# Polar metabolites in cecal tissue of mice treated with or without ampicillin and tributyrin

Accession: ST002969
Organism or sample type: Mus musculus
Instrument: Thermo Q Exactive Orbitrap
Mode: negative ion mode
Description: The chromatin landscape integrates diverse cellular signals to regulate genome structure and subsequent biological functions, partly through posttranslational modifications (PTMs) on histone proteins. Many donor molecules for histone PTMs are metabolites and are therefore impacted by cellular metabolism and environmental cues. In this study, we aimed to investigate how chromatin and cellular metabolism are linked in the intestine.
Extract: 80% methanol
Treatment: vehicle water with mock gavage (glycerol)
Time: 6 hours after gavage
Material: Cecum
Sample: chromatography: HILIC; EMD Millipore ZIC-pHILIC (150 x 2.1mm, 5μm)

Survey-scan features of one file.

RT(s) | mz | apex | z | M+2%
131 | 666.537 | 7.5e5 | - | -
131 | 866.555 | 7.1e5 | 1 | -
131 | 695.454 | 6.7e5 | - | -
131 | 492.310 | 4.8e5 | - | -
131 | 554.290 | 4.7e5 | - | -
131 | 542.289 | 4.4e5 | - | -
131 | 654.486 | 4.3e5 | - | -
131 | 814.538 | 4.1e5 | 1 | -
132 | 255.233 | 1.3e8 | 1 | 1
132 | 375.275 | 6.0e7 | 1 | 3
132 | 279.233 | 3.0e7 | 1 | -
132 | 277.217 | 1.8e6 | 1 | -
132 | 239.060 | 1.7e6 | - | -
132 | 61.988 | 1.5e6 | - | -
132 | 267.233 | 5.2e5 | 1 | -
132 | 390.286 | 4.6e5 | - | -
133 | 748.528 | 7.9e7 | 1 | -
133 | 774.544 | 2.2e7 | 1 | -
133 | 772.529 | 2.0e7 | 1 | -
133 | 585.510 | 1.6e7 | 1 | 9
133 | 788.524 | 5.9e6 | 1 | -
133 | 770.513 | 4.5e6 | - | -
133 | 528.274 | 3.3e6 | 1 | -
133 | 667.534 | 2.5e6 | 1 | 11
133 | 508.305 | 2.2e6 | 1 | -
133 | 506.289 | 1.9e6 | 1 | -
133 | 762.541 | 1.4e6 | 1 | -
133 | 583.495 | 1.1e6 | 1 | -
133 | 669.437 | 1.1e6 | 1 | -
133 | 732.498 | 8.9e5 | - | -
133 | 448.138 | 8.0e5 | - | -
133 | 633.511 | 6.4e5 | 1 | -
133 | 526.257 | 6.0e5 | - | -
133 | 504.274 | 5.5e5 | - | -
133 | 599.527 | 4.3e5 | - | -
133 | 556.304 | 4.3e5 | - | -
134 | 253.217 | 5.9e6 | 1 | -
134 | 301.238 | 1.7e6 | 1 | -
134 | 347.244 | 8.9e5 | 1 | -
134 | 128.010 | 6.1e5 | - | -
134 | 170.021 | 4.3e5 | - | -
134 | 223.028 | 4.1e5 | - | -
134 | 722.514 | 6.0e7 | 1 | 23
134 | 750.544 | 4.9e7 | 1 | 15
134 | 746.514 | 4.8e7 | - | -
134 | 766.540 | 2.5e7 | 1 | 16
134 | 764.524 | 1.3e7 | 1 | -
134 | 720.498 | 1.3e7 | 1 | -
134 | 726.545 | 1.1e7 | 1 | 19
134 | 762.509 | 1.0e7 | 1 | -
134 | 790.539 | 1.0e7 | 1 | -
134 | 738.509 | 7.1e6 | 1 | -
134 | 778.576 | 4.8e6 | 1 | 20
134 | 736.529 | 3.4e6 | 1 | 16
134 | 734.513 | 2.3e6 | 1 | -
134 | 744.500 | 2.0e6 | - | -
134 | 794.571 | 2.0e6 | 1 | 15
134 | 760.529 | 1.6e6 | - | -
134 | 708.499 | 1.3e6 | 1 | -
134 | 853.580 | 1.2e6 | - | -
134 | 630.486 | 9.9e5 | 1 | -
134 | 786.509 | 9.4e5 | 1 | -
134 | 718.482 | 7.9e5 | - | -
134 | 671.467 | 6.5e5 | - | -
134 | 871.591 | 6.4e5 | - | -
134 | 760.493 | 6.0e5 | 1 | -
134 | 812.581 | 5.7e5 | 1 | -
134 | 706.484 | 4.4e5 | - | -
134 | 522.320 | 4.2e5 | - | -
136 | 293.212 | 2.0e6 | 1 | -
136 | 241.217 | 9.8e5 | 1 | -
136 | 72.990 | 7.2e5 | - | -
136 | 742.540 | 8.7e6 | 1 | -
136 | 700.529 | 7.9e6 | 1 | -
136 | 740.524 | 5.0e6 | 1 | -
136 | 698.514 | 4.7e6 | 1 | -
136 | 714.509 | 3.2e6 | 1 | -
136 | 447.135 | 2.9e6 | - | -
136 | 716.525 | 2.2e6 | 1 | -
136 | 736.493 | 1.8e6 | 1 | -
136 | 850.561 | 1.7e6 | 1 | -
136 | 694.482 | 1.5e6 | 1 | -
136 | 844.572 | 1.1e6 | - | -
136 | 712.530 | 9.2e5 | 1 | -
136 | 557.479 | 8.4e5 | 1 | -
136 | 672.498 | 7.5e5 | - | -
136 | 480.273 | 7.2e5 | - | -
136 | 696.497 | 5.9e5 | - | -
136 | 449.151 | 4.4e5 | - | -
136 | 710.513 | 4.2e5 | - | -
138 | 227.202 | 4.7e6 | 1 | -
138 | 269.212 | 8.5e5 | 1 | -
138 | 309.207 | 7.2e5 | - | -
138 | 830.592 | 6.2e6 | 1 | -
138 | 826.561 | 6.2e6 | 1 | -
138 | 828.576 | 4.5e6 | 1 | -
138 | 854.592 | 4.3e6 | 1 | 25
138 | 852.576 | 2.3e6 | - | -
138 | 842.556 | 1.6e6 | 1 | -
138 | 712.494 | 5.0e5 | - | -
